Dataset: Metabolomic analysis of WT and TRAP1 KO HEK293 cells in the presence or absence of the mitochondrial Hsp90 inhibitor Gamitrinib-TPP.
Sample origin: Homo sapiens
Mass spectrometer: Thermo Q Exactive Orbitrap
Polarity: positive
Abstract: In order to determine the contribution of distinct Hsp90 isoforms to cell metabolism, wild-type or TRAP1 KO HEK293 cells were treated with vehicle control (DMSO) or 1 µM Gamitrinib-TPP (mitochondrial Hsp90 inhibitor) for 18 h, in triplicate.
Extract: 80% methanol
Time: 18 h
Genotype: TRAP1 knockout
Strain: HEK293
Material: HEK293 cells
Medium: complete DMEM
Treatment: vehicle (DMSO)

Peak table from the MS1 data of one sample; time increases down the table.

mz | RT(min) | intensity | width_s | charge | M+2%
281.968 | 18.71 | 2.5e4 | 79 | - | -
438.841 | 18.71 | 1.5e4 | 41 | - | -
197.017 | 18.71 | 1.5e4 | 112 | - | -
393.298 | 18.74 | 4.9e4 | 247 | - | -
405.200 | 18.74 | 1.5e4 | 90 | - | -
331.002 | 18.74 | 1.5e4 | 92 | - | -
106.972 | 18.76 | 2.1e4 | 141 | - | -
186.113 | 18.76 | 1.9e4 | 390 | - | -
444.894 | 18.76 | 1.9e4 | 92 | - | -
536.862 | 18.78 | 3.2e4 | 77 | - | -
652.842 | 18.78 | 2.4e4 | 58 | - | -
108.057 | 18.78 | 1.5e4 | 126 | - | -
185.050 | 18.78 | 1.5e4 | 134 | - | -
391.284 | 18.80 | 1.0e5 | 407 | - | -
374.903 | 18.80 | 5.1e4 | 85 | - | -
187.038 | 18.80 | 1.9e4 | 58 | - | -
375.937 | 18.82 | 6.4e4 | 130 | - | -
186.995 | 18.82 | 4.1e4 | 132 | - | -
352.971 | 18.82 | 3.4e4 | 121 | - | -
228.064 | 18.82 | 2.6e4 | 102 | - | -
195.977 | 18.82 | 1.5e4 | 62 | - | -
346.982 | 18.85 | 7.2e4 | 103 | - | -
293.989 | 18.85 | 7.2e4 | 126 | - | -
476.852 | 18.85 | 3.0e4 | 91 | - | -
447.925 | 18.85 | 2.3e4 | 100 | - | -
313.934 | 18.85 | 1.7e4 | 111 | - | -
153.066 | 18.85 | 1.6e4 | 30 | - | -
104.992 | 18.87 | 9.4e4 | 224 | - | -
353.955 | 18.87 | 1.5e4 | 48 | - | -
144.928 | 18.89 | 9.0e4 | 140 | - | -
162.034 | 18.89 | 5.1e4 | 142 | - | -
216.012 | 18.89 | 4.3e4 | 110 | - | -
180.159 | 18.91 | 7.5e4 | 406 | - | -
259.190 | 18.91 | 2.9e4 | 411 | - | -
210.957 | 18.91 | 2.7e4 | 85 | - | -
304.899 | 18.91 | 2.1e4 | 62 | - | -
234.918 | 18.91 | 1.6e4 | 83 | - | -
558.844 | 18.91 | 1.5e4 | 87 | - | -
351.937 | 18.93 | 1.1e5 | 91 | 1 | -
222.001 | 18.93 | 6.9e4 | 143 | - | -
